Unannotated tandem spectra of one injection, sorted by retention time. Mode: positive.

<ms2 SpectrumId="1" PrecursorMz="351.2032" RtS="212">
<moz>89.059 133.086 177.112 144.078 87.044 131.070 90.063 221.138 102.067 73.027 199.094 217.106 196.097 331.173 303.144 191.105 261.135 80.054 287.147 243.119 134.090 347.170 349.180 124.080</moz>
<abundance>100.00 64.55 32.54 7.01 6.32 6.32 5.65 4.97 4.66 4.55 4.21 4.12 4.05 3.97 3.38 3.24 3.09 3.02 2.62 2.41 2.30 2.13 2.11 2.07</abundance>
</ms2>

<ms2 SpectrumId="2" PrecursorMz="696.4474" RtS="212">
<moz>133.086 89.059 177.113 679.420 696.447 221.139 134.089 103.039 131.070 175.096 87.044 680.424 265.167 178.116 309.194 353.220 90.063 117.091 219.124 147.065</moz>
<abundance>100.00 50.39 43.73 19.18 12.10 9.16 7.71 7.60 7.30 7.09 6.95 6.54 4.25 3.90 3.59 2.66 2.51 2.28 2.08 2.04</abundance>
</ms2>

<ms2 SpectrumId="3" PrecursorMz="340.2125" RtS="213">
<moz>89.060 73.028 133.086 87.044 102.067 80.054 124.079 90.061 164.075 164.043 177.114 111.072 195.113 165.050 58.042 96.043 71.049 74.033 128.070 86.096 107.068 149.106 116.069 163.034 136.077 120.079 134.088</moz>
<abundance>100.00 54.00 50.44 14.62 14.42 14.22 12.08 8.42 7.89 7.69 6.16 5.96 5.92 5.04 4.79 4.75 4.55 4.19 3.99 3.95 3.91 3.91 3.67 3.67 3.50 3.38 3.38</abundance>
</ms2>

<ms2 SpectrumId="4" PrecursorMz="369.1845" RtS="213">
<moz>369.185 103.039 89.059 133.086 159.048 177.112 147.064 146.042 87.045 181.065 233.068 104.039 340.184 189.040 131.074 207.116 206.093</moz>
<abundance>100.00 38.94 21.95 17.31 8.44 5.43 5.30 5.08 4.35 4.16 4.08 3.93 3.85 3.79 3.64 3.56 3.48</abundance>
</ms2>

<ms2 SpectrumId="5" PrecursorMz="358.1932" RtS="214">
<moz>103.039 89.059 133.086 177.113 233.073 196.087 337.175 131.073 189.043 206.122 315.163 277.097 87.042 251.079 73.028 305.162 293.147 191.104 207.125 331.171 152.057 221.133 180.105 80.053 207.055 104.043 295.146 121.086 175.099 191.078</moz>
<abundance>100.00 71.39 70.21 22.49 16.89 14.83 12.98 12.77 12.71 12.65 12.44 12.24 10.11 9.05 7.98 7.52 7.39 7.25 7.18 7.18 7.05 6.79 6.72 6.65 6.59 6.52 6.32 6.19 6.12 6.05</abundance>
</ms2>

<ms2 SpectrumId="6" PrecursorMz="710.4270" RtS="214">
<moz>103.039 133.085 89.059 177.112 147.066 710.426 175.098 235.118 693.399 131.069 657.375 191.093 87.044 163.096 221.140 694.399 121.086 207.124 265.164 279.145 323.175 120.079 86.097 166.087 103.077 129.101 147.103 251.153 309.192 148.068 178.115 381.207 134.090 173.092 189.088 180.101</moz>
<abundance>100.00 88.04 39.23 39.23 21.57 20.62 16.63 16.63 15.93 15.50 13.94 13.54 12.59 9.31 8.78 8.73 8.64 7.51 5.23 5.08 4.87 4.38 4.24 3.47 3.36 3.27 3.23 3.18 3.11 2.93 2.91 2.80 2.77 2.77 2.71 2.50</abundance>
</ms2>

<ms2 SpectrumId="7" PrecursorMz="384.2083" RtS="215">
<moz>384.208 381.701 89.059 133.086 233.072 177.112 189.044 382.202 277.098 381.199 359.687 207.055 145.018 251.082 144.077 174.074 221.138 218.100 163.029 331.177 196.087 234.074 161.065 240.113 321.123 365.152 278.101 111.042 382.702 90.063 360.188 190.048</moz>
<abundance>100.00 10.91 10.72 10.14 6.04 5.62 4.36 4.29 3.41 3.27 2.13 2.13 2.11 2.02 1.86 1.61 1.54 1.46 1.45 1.31 1.29 1.29 1.26 1.25 1.25 1.11 1.08 1.06 1.06 0.99 0.98 0.94</abundance>
</ms2>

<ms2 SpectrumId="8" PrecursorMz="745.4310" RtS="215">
<moz>745.432 133.086 381.199</moz>
<abundance>100.00 0.61 0.55</abundance>
</ms2>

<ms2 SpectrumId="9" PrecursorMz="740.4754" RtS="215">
<moz>133.086 177.113 89.059 723.448 740.474 221.140 724.452 175.097 134.089 131.070 265.167 87.044 309.194 178.116 381.200 353.221 219.123 397.247 725.455 117.091 90.063</moz>
<abundance>100.00 47.80 46.95 24.95 22.67 10.83 9.89 7.61 7.44 7.08 6.01 5.91 4.76 4.55 4.01 3.23 2.95 2.47 2.29 2.15 2.13</abundance>
</ms2>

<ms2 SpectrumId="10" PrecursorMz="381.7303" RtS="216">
<moz>89.059 133.086 233.071 177.113 277.098 359.186 189.044 196.087 251.081 240.113 218.101 174.073 207.055 321.126 145.017 144.077 359.688 337.172 262.128 221.139 365.153 163.028 303.114 161.065 205.092 183.079 259.087 287.149 152.061 227.106 249.119 234.075</moz>
<abundance>100.00 99.25 76.99 52.75 48.60 46.31 41.59 26.97 26.45 24.14 23.96 22.75 21.73 20.14 18.27 18.21 16.66 15.61 14.48 13.91 13.07 11.75 11.03 10.64 10.24 8.86 8.04 7.46 7.32 7.19 7.03 6.74</abundance>
</ms2>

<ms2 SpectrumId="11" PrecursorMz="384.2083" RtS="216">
<moz>384.208 89.059 133.086 381.700 177.112 233.070 189.044 277.098 382.201 381.199 207.056 103.038 145.017 278.101 196.086 287.148 144.077 251.083 218.100 359.687 221.139 234.074 134.089 331.176 240.114 321.124 178.117 131.070</moz>
<abundance>100.00 12.22 10.87 6.35 6.14 3.51 3.38 2.27 2.13 2.01 1.74 1.52 1.41 1.24 1.20 1.19 1.15 1.13 1.08 1.02 1.01 0.92 0.90 0.83 0.82 0.79 0.79 0.72</abundance>
</ms2>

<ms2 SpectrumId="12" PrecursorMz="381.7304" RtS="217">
<moz>89.059 133.086 103.039 177.112 233.070 277.097 189.044 359.187 207.055 240.114 144.078 251.082 218.100 87.044 262.126 196.086 145.016 221.138 365.151 359.689 321.126 174.072 131.071 161.063</moz>
<abundance>100.00 91.21 82.81 43.04 33.47 27.47 22.25 21.97 16.42 15.60 15.12 13.92 13.55 12.88 12.19 12.12 11.46 10.88 10.41 10.36 10.22 9.83 8.97 8.84</abundance>
</ms2>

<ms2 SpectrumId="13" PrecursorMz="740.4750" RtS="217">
<moz>133.086 89.059 177.113 723.448 740.475 103.039 221.139 134.089 724.450 175.097 87.044 131.071 265.166 178.117 219.124 147.065 90.063 309.194 353.218 441.275</moz>
<abundance>100.00 56.59 39.75 17.64 16.46 15.56 10.33 9.58 7.71 7.66 7.60 7.31 5.68 4.20 3.73 3.34 2.99 2.93 2.81 2.27</abundance>
</ms2>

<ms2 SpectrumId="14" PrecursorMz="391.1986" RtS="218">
<moz>391.198 103.038 89.060 133.086 177.113 233.073 362.196 159.048 131.071 145.018 87.043 124.080 146.043 180.104 137.035 331.179 102.066 362.697 147.068 339.065 277.104 199.092</moz>
<abundance>100.00 25.85 18.02 17.40 9.39 3.63 3.57 3.52 3.07 3.02 2.73 2.70 2.68 2.63 2.60 2.58 2.34 2.28 2.27 2.09 2.07 2.01</abundance>
</ms2>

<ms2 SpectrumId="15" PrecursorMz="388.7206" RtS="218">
<moz>89.060 133.086 103.039 102.067 177.112 124.079 73.029 80.055 87.043 146.041 131.069 221.140 155.100 168.104 180.101 134.088 146.095 159.051 233.071 203.073 90.063 181.064 331.176 168.056 121.074 225.091 84.080</moz>
<abundance>100.00 85.50 37.50 31.98 29.66 22.67 21.68 19.71 13.59 9.31 8.50 6.15 6.12 5.96 5.54 5.51 5.31 4.41 4.03 3.96 3.90 3.83 3.77 3.51 3.38 3.19 3.16</abundance>
</ms2>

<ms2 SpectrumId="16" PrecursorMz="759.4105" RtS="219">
<moz>759.411 403.214 133.086 180.104 406.220 89.062 403.710 619.291 756.359 120.081 116.070 172.073 136.070 215.130 175.115 757.315 702.427 652.090 159.082 296.118 303.174 401.172 495.233 201.114 188.148 305.190 407.134 431.150</moz>
<abundance>100.00 10.72 4.19 4.19 4.05 2.92 2.10 1.45 1.39 1.30 1.28 1.28 1.26 1.24 1.20 1.20 1.18 1.10 1.08 1.08 1.08 1.08 1.04 1.03 1.01 1.01 1.01 1.01</abundance>
</ms2>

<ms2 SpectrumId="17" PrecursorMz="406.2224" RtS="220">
<moz>406.222 89.059 133.086 403.715 177.113 403.215 233.071 144.077 277.098 404.216 189.045 381.701 251.083 207.055 221.140 218.101 145.017 196.086 321.126 240.114 331.177 381.198 111.042 375.202 287.148 163.028 166.090 262.127 391.200 234.075 174.074</moz>
<abundance>100.00 8.55 8.23 6.66 4.76 2.98 2.90 2.14 1.99 1.95 1.70 1.20 1.18 1.07 1.06 1.03 0.98 0.84 0.82 0.82 0.74 0.66 0.64 0.63 0.60 0.58 0.57 0.56 0.56 0.53 0.52</abundance>
</ms2>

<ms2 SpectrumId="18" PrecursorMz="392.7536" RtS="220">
<moz>89.060 133.086 177.113 102.067 87.044 73.029 144.077 221.140 124.081 80.055 131.070 134.089 331.176 391.199 90.063 375.202 287.150 347.169 261.134 217.105 243.123</moz>
<abundance>100.00 78.86 36.50 9.05 7.97 7.94 7.67 6.79 6.62 5.82 4.65 4.30 3.66 3.62 3.61 3.25 3.20 3.16 2.98 2.64 2.47</abundance>
</ms2>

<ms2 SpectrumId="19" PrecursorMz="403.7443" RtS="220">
<moz>133.086 89.060 177.113 233.072 277.098 381.200 144.077 189.044 218.100 196.087 251.082 240.113 221.140 207.055 321.126 145.018 262.128 381.702 174.074 166.091 375.203 134.089 183.078 331.176 199.095 102.068 205.092 161.065</moz>
<abundance>100.00 99.28 49.97 36.03 24.36 23.03 19.61 19.57 15.41 15.28 14.86 12.79 12.40 12.28 10.45 9.97 9.82 9.23 9.04 8.27 7.40 7.12 6.71 6.19 6.19 6.03 6.02 5.95</abundance>
</ms2>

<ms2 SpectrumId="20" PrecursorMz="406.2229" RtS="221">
<moz>406.222 89.060 133.086 177.113 403.716 403.214 233.071 103.039 144.077 189.044 277.097 145.018 404.215 221.140 196.087 87.044 207.054 146.041 90.063 321.127 166.090 251.081 134.089 131.072 381.704 381.200 375.203 218.099</moz>
<abundance>100.00 12.49 10.95 5.87 5.24 2.99 2.62 2.22 1.90 1.88 1.80 1.46 1.42 1.28 1.17 1.16 1.12 1.04 0.97 0.92 0.90 0.89 0.87 0.85 0.84 0.82 0.74 0.68</abundance>
</ms2>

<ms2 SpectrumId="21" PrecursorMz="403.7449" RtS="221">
<moz>103.039 89.060 133.086 177.113 277.099 233.071 87.043 381.202 102.068 221.141 131.070 240.115 147.065 207.057 321.128 218.099 331.175 199.096 196.087 134.091 251.082</moz>
<abundance>100.00 91.50 80.22 35.55 19.96 14.06 14.01 13.37 13.34 13.27 12.21 12.08 9.66 9.42 8.62 7.78 7.29 7.24 7.23 7.15 6.96</abundance>
</ms2>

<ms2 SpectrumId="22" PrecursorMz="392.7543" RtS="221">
<moz>89.060 133.086 120.081 103.039 102.067 177.113 87.044 80.054 73.028 124.080 144.077 131.070 233.165 90.063 217.103 86.096 331.179 178.114 180.105 391.206 117.091 166.085 115.076 107.069 121.086 113.061 261.137 83.086 311.136 125.059 235.073 129.055 134.091 130.065 375.201</moz>
<abundance>100.00 79.79 32.28 28.08 21.22 20.54 18.20 17.81 12.74 11.49 7.16 6.87 5.71 5.14 4.81 4.30 4.30 4.14 4.11 3.98 3.88 3.72 3.63 3.50 3.43 3.37 3.34 3.31 3.24 3.18 3.15 2.89 2.76 2.73 2.73</abundance>
</ms2>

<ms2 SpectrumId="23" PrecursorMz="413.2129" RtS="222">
<moz>133.086 89.060 413.212 177.113 102.067 103.038 144.078 124.081 221.140 131.070 134.089 87.044 73.028 146.094 80.054 287.150 155.100 178.116 257.132 90.063 375.200 199.095 391.206 166.090 347.175</moz>
<abundance>100.00 68.46 43.51 41.46 9.81 9.27 8.76 8.64 8.11 6.12 5.91 5.88 5.76 5.16 4.89 3.82 3.73 3.69 3.67 3.01 2.70 2.45 2.23 2.19 2.15</abundance>
</ms2>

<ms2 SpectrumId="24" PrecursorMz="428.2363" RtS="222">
<moz>428.236 133.086 89.060 425.227 425.729 177.113 144.078 233.072 426.230 277.099 189.045 403.213 251.082 221.140 403.715 166.091 218.101 196.086 240.114 207.056 321.125 145.017 178.117 134.090 262.128 174.074</moz>
<abundance>100.00 7.82 7.64 6.85 6.52 5.57 2.65 2.50 1.86 1.64 1.37 1.21 1.13 1.10 1.00 0.96 0.95 0.93 0.78 0.75 0.73 0.71 0.63 0.58 0.55 0.51</abundance>
</ms2>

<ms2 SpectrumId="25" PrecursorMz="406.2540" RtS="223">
<moz>89.060 133.086 73.028 102.068 80.055 177.113 124.081 87.044 90.063 134.089 146.095 111.073 131.071 155.100 58.043</moz>
<abundance>100.00 73.83 30.88 24.96 17.40 16.08 15.82 11.88 5.94 5.22 3.55 3.49 2.81 2.19 2.04</abundance>
</ms2>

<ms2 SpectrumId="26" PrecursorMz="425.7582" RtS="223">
<moz>133.086 89.060 177.113 233.072 144.077 277.099 403.215 189.044 221.140 240.114 196.088 218.101 166.091 403.716 321.126 251.083 262.128 134.090 207.055 365.152 131.071 102.068 124.081 145.018 284.140 87.044 174.074 331.178</moz>
<abundance>100.00 88.21 53.85 25.77 25.75 19.59 17.55 15.12 14.15 13.15 12.37 12.06 9.70 9.06 8.64 8.00 7.34 7.30 6.35 6.29 6.08 5.88 5.84 5.82 5.66 5.57 5.40 4.98</abundance>
</ms2>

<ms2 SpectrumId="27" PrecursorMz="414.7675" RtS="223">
<moz>89.060 133.086 177.113 144.077 102.068 73.029 87.044 221.140 124.081 134.090 80.055 391.199 131.070 90.063 287.149 375.203 331.175 347.171 199.096 166.090 175.098 178.116 305.160</moz>
<abundance>100.00 92.77 40.45 9.47 8.73 8.51 8.06 7.14 6.68 5.98 5.58 3.98 3.90 3.40 3.31 3.30 3.26 2.76 2.38 2.35 2.33 2.28 2.07</abundance>
</ms2>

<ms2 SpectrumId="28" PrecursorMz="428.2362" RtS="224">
<moz>428.236 133.086 89.060 177.113 425.728 425.227 144.077 233.072 426.229 221.139 277.098 189.045 403.213 218.100 403.716 251.083 196.087 240.115 166.091 103.039 331.173 145.018 207.055 131.070</moz>
<abundance>100.00 7.56 6.38 4.61 4.51 3.95 2.14 2.05 1.50 1.42 1.32 1.26 0.93 0.70 0.64 0.63 0.62 0.60 0.59 0.54 0.53 0.52 0.51 0.51</abundance>
</ms2>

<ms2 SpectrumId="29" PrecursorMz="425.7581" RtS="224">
<moz>133.086 89.060 177.112 103.039 144.078 233.072 403.214 277.099 218.102 221.140 189.044 87.044 166.091 240.114 120.080 251.082 262.126 365.153 134.089 196.085 375.201</moz>
<abundance>100.00 99.95 57.64 49.42 29.30 21.74 16.91 14.52 12.44 11.04 10.99 10.42 9.84 7.99 7.96 7.54 7.31 7.12 6.79 6.43 6.26</abundance>
</ms2>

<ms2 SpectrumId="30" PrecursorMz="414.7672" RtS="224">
<moz>89.060 133.086 177.113 103.039 102.067 87.044 73.029 131.070 221.140 124.081 144.077 236.108 90.063 331.176 347.170 134.091 155.099 261.135 166.090 146.093 80.054 199.096 305.159 265.166 303.140 130.067</moz>
<abundance>100.00 88.57 35.45 18.08 15.21 13.87 12.84 9.26 7.37 7.26 6.97 4.73 4.06 3.81 3.08 2.87 2.84 2.47 2.44 2.39 2.27 2.24 2.15 2.05 2.05 2.04</abundance>
</ms2>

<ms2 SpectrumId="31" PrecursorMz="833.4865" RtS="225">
<moz>833.487 133.086 89.059</moz>
<abundance>100.00 1.10 0.60</abundance>
</ms2>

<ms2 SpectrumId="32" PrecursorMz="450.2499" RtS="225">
<moz>450.249 447.241 133.086 447.743 89.060 177.113 144.077 448.244 221.140 166.091 233.072 425.228 277.099 218.101</moz>
<abundance>100.00 6.07 5.38 4.33 4.02 3.81 2.55 1.24 1.02 0.99 0.95 0.74 0.61 0.52</abundance>
</ms2>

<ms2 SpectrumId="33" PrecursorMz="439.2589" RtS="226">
<moz>133.086 89.060 177.113 144.077 221.140 102.067 124.081 87.044 134.090 166.091 73.029 131.071 178.117 80.054 90.063 435.227 331.175 419.231 199.095 375.203 391.199 287.150 347.172 155.100 305.160 175.097 437.241 146.094 261.132</moz>
<abundance>100.00 87.06 50.39 16.85 11.11 10.22 8.02 7.76 7.41 5.95 5.93 5.65 4.75 4.64 4.57 4.14 3.90 3.81 3.46 3.38 3.25 3.24 3.13 2.92 2.92 2.83 2.75 2.69 2.38</abundance>
</ms2>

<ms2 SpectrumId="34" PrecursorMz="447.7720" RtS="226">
<moz>133.086 89.060 177.113 144.078 233.072 221.140 425.228 277.099 166.090 218.100 189.044 240.113 196.087 134.089 321.126 178.117 251.083 425.730 262.129 102.068 207.056 331.177 435.224 87.044 375.204 131.071</moz>
<abundance>100.00 81.07 56.87 26.39 17.57 15.35 15.00 13.39 12.18 8.80 8.20 8.04 7.60 7.45 7.18 7.15 6.91 6.70 6.06 5.60 5.56 5.13 5.03 4.94 4.75 4.69</abundance>
</ms2>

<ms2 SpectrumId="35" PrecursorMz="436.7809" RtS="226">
<moz>133.086 89.060 177.113 144.077 102.068 221.140 87.044 124.081 435.226 134.090 131.070 73.028 80.055 166.090 375.203 90.064 391.200 199.096 331.176 178.117 146.094 287.149 175.097 155.100 419.230 347.173 261.133 243.123 122.064 305.160</moz>
<abundance>100.00 96.78 46.58 13.44 10.74 8.97 8.43 7.51 6.81 5.97 5.82 5.56 5.33 4.46 4.07 3.71 3.63 3.51 3.51 3.38 3.03 2.97 2.94 2.92 2.89 2.76 2.67 2.21 2.19 2.17</abundance>
</ms2>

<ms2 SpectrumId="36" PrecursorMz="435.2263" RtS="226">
<moz>89.060 133.086 177.113 102.068 124.081 73.029 144.077 221.139 80.055 87.044 131.070 134.090 435.226 90.063 155.099 166.089 287.150 146.095 175.097 331.175 391.198 178.116 419.232 111.072 199.094 117.092 265.167 375.205 347.170</moz>
<abundance>100.00 97.02 44.19 14.55 12.24 9.43 9.27 8.74 8.15 7.54 5.56 5.15 5.05 4.72 3.94 3.29 3.21 3.21 3.00 2.90 2.48 2.39 2.30 2.25 2.08 2.08 2.08 2.08 2.01</abundance>
</ms2>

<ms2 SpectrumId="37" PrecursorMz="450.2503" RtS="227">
<moz>450.250 133.086 89.060 447.241 177.113 447.743 144.077 448.244 233.072 221.140 189.045 277.098 425.226 166.091 218.101 321.126 251.081 240.113 196.087 262.128 375.206</moz>
<abundance>100.00 7.03 6.63 5.41 4.09 3.83 2.40 1.30 1.25 1.07 0.92 0.88 0.83 0.79 0.67 0.67 0.66 0.61 0.59 0.52 0.50</abundance>
</ms2>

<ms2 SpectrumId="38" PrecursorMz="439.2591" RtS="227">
<moz>89.060 133.086 177.113 144.077 102.067 221.140 124.081 87.044 134.089 73.028 80.054 90.063 131.070 166.091 178.115 419.232 155.100 199.095 331.177 391.197 375.201 261.135 347.171 435.229 175.097 305.161 287.147 146.094 243.121 437.243</moz>
<abundance>100.00 96.48 44.60 12.12 9.39 9.34 9.27 7.42 7.33 7.03 6.89 5.96 5.90 5.20 5.17 3.87 3.83 3.78 3.50 3.49 3.40 3.33 3.25 3.21 3.07 2.76 2.40 2.38 2.37 2.19</abundance>
</ms2>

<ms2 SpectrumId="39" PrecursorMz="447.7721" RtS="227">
<moz>89.060 133.086 177.113 144.078 103.039 233.072 425.227 166.091 221.140 277.099 240.115 134.091 102.067 262.128 196.088 189.045 218.099 188.104 331.175 425.727 419.231 90.063</moz>
<abundance>100.00 96.95 66.84 31.37 20.48 16.82 15.92 13.52 12.70 12.64 8.63 8.38 7.46 7.23 6.37 6.23 6.20 6.16 6.08 5.97 5.31 5.28</abundance>
</ms2>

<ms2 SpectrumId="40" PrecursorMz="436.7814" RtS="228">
<moz>89.060 133.086 177.113 103.039 144.077 102.068 124.081 80.055 131.070 87.043 221.139 73.027 134.090 90.062 287.151 435.225 155.097 175.095 178.117 375.203 146.093 419.233 199.095 243.123 331.181 180.101 265.173 166.090 347.171 391.199 217.106</moz>
<abundance>100.00 89.11 31.96 12.99 12.96 12.94 9.85 8.40 7.85 6.73 6.43 4.99 4.66 4.54 4.35 4.21 4.01 3.85 3.49 3.36 2.79 2.55 2.54 2.45 2.33 2.33 2.26 2.26 2.16 2.13 2.00</abundance>
</ms2>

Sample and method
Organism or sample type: Homo sapiens
Acquired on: maXis
Preparation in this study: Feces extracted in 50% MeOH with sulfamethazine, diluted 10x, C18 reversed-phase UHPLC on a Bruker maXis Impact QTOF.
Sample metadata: method: C18 RP-UHPLC, Bruker maXis Impact; extract: 50% methanol; treatment: no buffer; clinical group: HIV infection with opioid and methamphetamine addiction; material: feces
Data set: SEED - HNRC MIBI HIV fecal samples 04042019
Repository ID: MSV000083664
